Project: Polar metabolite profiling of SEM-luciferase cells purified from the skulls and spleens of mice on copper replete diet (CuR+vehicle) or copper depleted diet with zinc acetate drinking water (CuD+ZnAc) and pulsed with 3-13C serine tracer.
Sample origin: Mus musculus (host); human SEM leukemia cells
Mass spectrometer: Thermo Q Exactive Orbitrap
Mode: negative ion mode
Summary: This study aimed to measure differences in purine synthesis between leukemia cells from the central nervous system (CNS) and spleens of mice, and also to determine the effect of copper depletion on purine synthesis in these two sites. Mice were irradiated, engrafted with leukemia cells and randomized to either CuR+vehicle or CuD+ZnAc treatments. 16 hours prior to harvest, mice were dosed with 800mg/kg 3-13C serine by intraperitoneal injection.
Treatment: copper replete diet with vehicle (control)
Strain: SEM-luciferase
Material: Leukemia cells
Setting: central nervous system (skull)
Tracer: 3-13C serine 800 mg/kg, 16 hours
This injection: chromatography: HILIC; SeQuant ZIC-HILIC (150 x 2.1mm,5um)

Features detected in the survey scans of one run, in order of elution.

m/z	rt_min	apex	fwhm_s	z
318.053	7.34	1.2e6	17	-
246.058	7.34	1.2e6	22	-
185.010	7.34	9.5e5	17	-
341.074	7.34	8.4e5	18	-
323.080	7.34	7.6e5	13	-
200.021	7.34	6.3e5	28	-
366.972	7.34	4.4e5	68	-
365.038	7.34	4.0e5	9	-
94.925	7.36	2.6e6	22	-
132.868	7.36	2.5e6	28	-
116.983	7.36	1.3e6	32	-
288.042	7.36	1.0e6	15	-
323.044	7.36	7.9e5	18	-
285.026	7.36	7.0e5	33	-
328.062	7.36	5.9e5	23	-
175.016	7.38	3.3e6	31	-
170.834	7.38	1.3e6	14	-
257.037	7.38	7.9e5	32	-
305.016	7.38	6.8e5	11	-
172.831	7.38	5.7e5	13	-
275.048	7.38	4.3e5	15	-
343.053	7.38	4.1e5	21	-
158.994	7.40	1.2e6	29	-
206.031	7.40	8.9e5	44	-
168.837	7.40	7.3e5	13	-
571.000	7.40	4.7e5	11	-
217.036	7.40	4.4e5	20	-
144.967	7.42	2.7e6	16	-
136.863	7.42	7.1e5	23	-
108.902	7.42	6.4e5	16	-
178.033	7.42	5.7e5	10	-
166.015	7.42	4.0e5	15	-
245.008	7.42	3.3e5	17	-
92.928	7.44	3.6e6	34	-
96.922	7.44	6.8e5	18	-
347.044	7.46	1.5e6	26	-
235.047	7.46	6.4e5	15	-
187.025	7.46	5.5e5	18	-
219.051	7.48	3.2e6	31	-
160.992	7.48	2.9e6	34	-
385.064	7.48	6.9e5	18	-
211.987	7.48	6.6e5	23	-
267.073	7.48	5.6e5	7	-
145.061	7.50	3.7e6	18	-
290.089	7.50	2.9e6	11	-
278.999	7.50	2.6e6	11	-
326.066	7.50	1.7e6	11	-
215.033	7.50	1.5e6	37	-
189.089	7.50	1.5e6	15	-
244.024	7.50	1.3e6	27	-
313.034	7.50	5.7e5	8	-
157.015	7.50	4.3e5	17	-
130.981	7.52	6.0e5	15	-
346.048	7.52	4.6e5	22	-
145.024	7.54	3.6e6	18	-
145.004	7.54	2.6e6	14	-
175.015	7.54	1.9e6	15	-
175.038	7.54	1.1e6	8	-
100.012	7.54	5.3e5	33	-
144.007	7.55	4.3e6	32	-
116.007	7.55	3.0e6	24	-
88.988	7.55	9.7e5	41	-
174.962	7.55	8.2e5	16	-
117.008	7.55	7.4e5	24	-
490.292	7.55	4.7e5	17	-
350.032	7.55	4.4e5	8	-
329.033	7.57	2.4e6	16	-
196.986	7.57	2.1e6	24	-
345.028	7.57	2.0e6	15	-
299.022	7.57	6.7e5	6	-
390.038	7.57	5.6e5	13	-
216.994	7.59	3.6e6	21	-
199.805	7.59	1.3e6	19	-
338.046	7.59	9.2e5	29	-
140.984	7.59	7.4e5	11	-
275.055	7.59	7.0e5	18	-
319.032	7.61	1.2e6	25	-
145.031	7.63	2.1e6	8	-
183.992	7.63	9.7e5	8	-
178.976	7.63	7.6e5	23	-
140.976	7.63	5.1e5	16	-
197.809	7.65	3.2e6	18	-
138.020	7.65	2.3e6	77	-
247.047	7.65	2.3e6	57	-
195.811	7.65	1.9e6	17	-
439.150	7.65	1.3e6	16	-
73.030	7.65	9.2e5	22	-
198.983	7.65	6.7e5	24	-
127.999	7.65	6.3e5	10	-
140.988	7.65	5.7e5	22	-
74.940	7.65	5.5e5	21	-
144.968	7.67	4.4e6	16	-
130.051	7.67	2.4e6	34	-
285.990	7.67	1.3e6	25	-
88.012	7.67	6.5e5	22	-
321.002	7.67	6.3e5	27	-
215.068	7.69	3.5e6	11	-
166.039	7.69	2.1e6	17	-
217.036	7.69	1.2e6	13	-
133.015	7.69	1.1e6	77	-
168.837	7.69	1.0e6	9	-
72.009	7.69	9.4e5	10	-
382.966	7.69	8.6e5	15	-
222.992	7.69	8.0e5	23	-
172.831	7.69	6.9e5	5	-
233.079	7.71	4.5e6	13	-
163.074	7.71	3.3e6	15	-
278.999	7.71	2.4e6	10	-
201.022	7.71	2.3e6	13	-
124.988	7.71	2.0e6	13	-
162.840	7.71	1.9e6	13	-
123.062	7.71	1.6e6	13	-
321.967	7.71	1.4e6	15	-
70.946	7.71	1.4e6	19	-
166.028	7.71	1.3e6	16	-
164.836	7.71	8.8e5	14	-
374.043	7.71	7.2e5	6	-
159.845	7.71	5.9e5	7	-
175.036	7.73	3.7e6	11	-
160.842	7.73	2.1e6	10	-
174.964	7.73	1.8e6	23	-
201.018	7.73	1.3e6	33	-
235.047	7.73	1.2e6	26	-
74.025	7.73	1.1e6	16	-
203.015	7.73	7.2e5	14	-
183.007	7.74	3.8e6	39	-
117.020	7.74	2.1e6	39	-
72.943	7.74	1.9e6	18	-
72.993	7.74	1.9e6	41	-
391.090	7.74	1.5e6	11	-
275.042	7.74	1.5e6	18	-
185.004	7.74	1.3e6	32	-
178.033	7.74	1.3e6	11	-
395.065	7.74	1.3e6	11	-
218.031	7.74	1.2e6	31	-
331.046	7.74	9.2e5	11	-
399.097	7.74	8.9e5	8	-
312.066	7.74	8.7e5	9	-
578.950	7.74	8.6e5	16	-
168.037	7.74	8.4e5	15	-
291.073	7.74	8.1e5	9	-
86.001	7.74	7.7e5	24	-
278.003	7.74	6.5e5	23	-
183.014	7.74	5.8e5	9	-
157.015	7.74	5.2e5	9	-
262.066	7.74	3.5e5	13	-
245.039	7.76	1.7e6	8	-
212.999	7.76	1.6e6	18	-
364.058	7.76	1.3e6	21	-
305.053	7.76	1.0e6	21	-
308.068	7.76	9.1e5	14	-
237.062	7.76	7.6e5	21	-
91.717	7.76	6.9e5	23	-
200.021	7.76	6.8e5	16	-
387.080	7.76	6.6e5	10	-
161.036	7.76	6.4e5	21	-
562.956	7.76	6.3e5	22	-
166.048	7.76	5.7e5	9	-
159.030	7.76	5.1e5	5	-
368.089	7.78	2.3e6	9	-
286.001	7.78	1.9e6	19	-
174.041	7.78	1.5e6	38	-
215.057	7.78	1.3e6	17	-
155.035	7.78	1.2e6	10	-
549.176	7.78	1.0e6	15	-
173.046	7.78	5.3e5	11	-
309.064	7.80	3.3e6	15	-
357.069	7.80	3.0e6	10	-
337.059	7.80	2.1e6	18	-
409.100	7.80	1.5e6	27	-
125.025	7.80	1.4e6	18	-
141.981	7.80	1.4e6	21	-
379.070	7.80	1.1e6	24	-
233.067	7.80	1.0e6	21	-
263.041	7.80	7.7e5	19	-
323.964	7.80	7.1e5	13	-
367.070	7.80	5.6e5	14	-
137.025	7.82	5.3e5	17	-
422.145	7.84	2.2e6	10	-
472.065	7.84	1.0e6	14	-
245.959	7.84	3.9e5	7	-
364.070	7.84	3.6e5	7	-
73.793	7.84	3.2e5	7	-
588.177	7.86	2.1e6	11	1
145.010	7.86	1.7e6	6	-
397.089	7.86	8.6e5	14	-
308.982	7.86	7.5e5	26	-
320.966	7.86	6.6e5	14	-
338.046	7.86	4.9e5	13	-
211.987	7.86	4.9e5	9	-
193.008	7.86	4.9e5	16	-
364.992	7.86	4.8e5	14	-
279.073	7.86	4.0e5	11	-
263.071	7.86	4.0e5	7	-
563.951	7.88	3.9e6	16	1
334.077	7.88	3.2e6	25	-
402.015	7.88	2.5e6	11	1
432.129	7.88	2.4e6	13	-
232.984	7.88	2.1e6	16	-
223.000	7.88	1.4e6	9	-
165.035	7.88	1.3e6	5	-
89.044	7.88	1.2e6	16	-
100.004	7.88	1.0e6	19	-
295.886	7.88	8.9e5	16	-
448.124	7.88	8.2e5	8	-
313.062	7.88	7.9e5	19	-
178.992	7.88	7.3e5	23	-
363.056	7.88	7.2e5	11	-
213.006	7.88	6.3e5	11	-
200.025	7.88	4.5e5	13	-
172.025	7.88	4.1e5	14	-
126.020	7.88	3.7e5	13	-
513.095	7.88	3.3e5	8	-
171.007	7.90	4.1e6	11	-
339.059	7.90	3.9e6	24	-
291.970	7.90	2.8e6	9	-
137.007	7.90	1.4e6	13	-
293.967	7.90	1.0e6	8	-
197.022	7.90	9.9e5	14	-
448.021	7.90	8.7e5	13	-
234.981	7.90	6.2e5	13	-
151.004	7.90	5.3e5	14	-
394.993	7.90	4.3e5	10	-
422.041	7.90	3.9e5	5	-
495.081	7.90	3.3e5	13	-
432.026	7.92	3.4e6	13	1
318.097	7.92	3.1e6	13	-
663.154	7.92	1.9e6	15	1
112.988	7.92	1.9e6	5	-
138.015	7.92	1.7e6	10	-
331.556	7.92	1.2e6	13	-
430.010	7.92	1.1e6	10	-
331.094	7.92	1.1e6	17	-
312.173	7.92	8.1e5	21	-
226.049	7.92	5.0e5	10	-
277.975	7.92	4.4e5	8	-
369.029	7.92	4.1e5	8	-
139.023	7.92	3.9e5	8	-
517.998	7.92	3.3e5	8	-
307.049	7.92	3.0e5	8	-
166.015	7.92	3.0e5	13	-
249.026	7.94	3.4e6	25	-
165.002	7.94	1.4e6	10	-
383.065	7.94	7.2e5	17	-
512.992	7.94	6.0e5	7	-
92.048	7.94	5.1e5	9	-
549.970	7.94	4.9e5	11	-
276.037	7.94	4.5e5	10	-
603.058	7.94	4.2e5	9	-
727.048	7.94	3.3e5	11	-
256.096	7.95	1.3e6	11	-
116.036	7.95	1.0e6	16	-
340.205	7.95	6.8e5	24	-
254.079	7.95	6.3e5	22	-
449.076	7.95	5.5e5	11	-
249.062	7.95	5.5e5	15	-
439.091	7.95	5.3e5	10	-
167.005	7.95	5.3e5	9	-
433.132	7.95	4.5e5	10	-
137.941	7.95	4.3e5	11	-
229.036	7.95	3.7e5	7	-
256.237	7.95	3.5e5	8	-
140.984	7.95	3.1e5	11	-
383.987	7.97	1.7e6	11	-
258.986	7.97	1.3e6	19	-
503.056	7.97	1.2e6	16	-
281.471	7.97	1.2e6	11	-
121.012	7.97	1.0e6	14	-
112.052	7.97	9.4e5	15	-
529.087	7.97	8.1e5	13	-
512.105	7.97	6.9e5	8	-
410.092	7.97	5.4e5	9	-
153.020	7.97	4.9e5	17	-
295.068	7.97	4.7e5	15	-
409.045	7.97	4.2e5	7	-
305.065	7.97	4.1e5	17	-
721.181	7.97	3.9e5	5	-
487.049	7.97	3.8e5	8	-
352.973	7.97	3.5e5	8	-
112.012	7.97	3.1e5	11	-
145.062	7.99	4.7e6	5	-
435.080	7.99	3.2e6	13	-
331.052	7.99	1.5e6	18	-
404.016	7.99	1.4e6	9	-
229.959	7.99	9.6e5	13	-
303.466	7.99	9.3e5	9	-
603.161	7.99	8.9e5	11	-
293.177	7.99	8.7e5	17	-
102.056	7.99	6.6e5	17	-
419.066	7.99	6.0e5	9	-
78.959	7.99	5.8e5	6	-
700.122	7.99	5.3e5	7	-
110.025	7.99	5.2e5	13	-
136.994	7.99	4.3e5	11	-
88.042	7.99	4.0e5	6	-
111.020	7.99	3.9e5	6	-
199.038	7.99	3.7e5	7	-
107.992	7.99	3.0e5	8	-
693.124	8.01	4.4e6	8	1
538.084	8.01	2.6e6	8	1
335.063	8.01	1.6e6	11	-
102.020	8.01	8.5e5	17	-
368.039	8.01	7.8e5	7	-
408.061	8.01	7.5e5	10	-
251.078	8.01	6.9e5	10	-
506.097	8.01	6.3e5	15	-
297.884	8.01	5.8e5	14	-
95.980	8.01	5.6e5	10	-
242.177	8.01	5.6e5	18	-
135.046	8.01	4.6e5	6	-
108.000	8.01	2.6e5	14	-
203.020	8.03	2.2e6	9	-
114.056	8.03	1.9e6	18	-
80.965	8.03	1.6e6	18	-
493.053	8.03	1.6e6	7	-
283.265	8.03	1.0e6	17	-
478.069	8.03	9.5e5	10	-
165.020	8.03	9.4e5	14	-
121.030	8.03	9.0e5	16	-
148.034	8.03	6.9e5	27	-
700.081	8.03	6.9e5	9	-
229.977	8.03	6.4e5	23	-
122.991	8.03	6.3e5	14	-
340.062	8.03	6.2e5	17	-
100.041	8.03	6.0e5	17	-
157.124	8.03	5.5e5	8	-
818.138	8.03	5.5e5	5	-
278.003	8.03	5.4e5	3	-
492.079	8.03	5.2e5	9	-
164.072	8.03	5.0e5	9	-
122.025	8.03	4.8e5	18	-
205.036	8.03	4.4e5	6	-
161.046	8.03	4.2e5	15	-
434.173	8.03	3.8e5	8	-
275.980	8.03	2.7e5	9	-
255.234	8.05	2.2e6	24	-
134.048	8.05	2.1e6	15	-
381.112	8.05	1.7e6	10	-
259.985	8.05	1.1e6	18	-
544.071	8.05	9.2e5	9	-
803.155	8.05	9.0e5	7	-
168.043	8.05	7.6e5	8	-
181.967	8.05	7.3e5	6	-
521.081	8.05	7.1e5	8	-
436.083	8.05	6.9e5	14	-
76.970	8.05	6.8e5	10	-
461.076	8.05	6.3e5	13	-
185.987	8.05	5.3e5	16	-
698.084	8.07	2.1e6	10	-
163.062	8.07	2.0e6	10	-
138.986	8.07	1.6e6	24	-
127.052	8.07	1.6e6	8	-
254.035	8.07	8.5e5	5	-
429.050	8.07	8.4e5	8	-
347.027	8.07	5.1e5	23	-
316.035	8.09	1.4e6	11	-
557.145	8.09	8.1e5	6	-
129.039	8.09	7.5e5	35	-
124.002	8.11	3.2e6	9	-
596.087	8.11	2.2e6	11	-
570.999	8.11	1.4e6	17	-
350.976	8.11	1.2e6	19	-
326.189	8.11	1.1e6	19	-
79.957	8.13	4.3e6	7	-
721.104	8.13	3.8e6	6	-
110.991	8.13	1.5e6	17	-
365.038	8.13	1.3e6	23	-
772.122	8.13	1.1e6	7	-
116.072	8.13	1.0e6	17	-
353.994	8.15	3.4e6	14	-
912.135	8.15	1.8e6	10	-
751.083	8.16	2.1e6	8	-
831.134	8.16	1.8e6	9	-
581.103	8.16	1.5e6	7	-
121.041	8.16	1.3e6	9	-
874.101	8.18	4.1e6	9	-
425.056	8.18	3.6e6	14	-
192.024	8.18	3.5e6	19	-
125.005	8.18	3.2e6	11	-
963.154	8.18	2.5e6	9	-
86.001	8.18	2.4e6	7	-
106.981	8.18	1.2e6	9	-
406.010	8.20	1.4e6	9	-
876.097	8.20	1.2e6	6	-
391.034	8.22	2.4e6	18	-
521.035	8.22	2.2e6	8	-
750.088	8.22	1.7e6	8	-
253.003	8.24	1.8e6	11	-
458.083	8.28	2.4e6	17	-
675.088	8.28	1.6e6	13	-
117.008	8.30	2.6e6	25	-
454.158	8.34	1.9e6	16	-
131.035	8.37	2.4e6	38	-
110.991	8.37	1.3e6	11	-
91.717	8.39	2.3e6	25	-
487.202	8.41	1.8e6	13	-
490.260	8.41	1.4e6	10	-
501.218	8.43	3.3e6	9	-
91.717	8.45	2.2e6	34	-
72.993	8.45	1.7e6	17	-
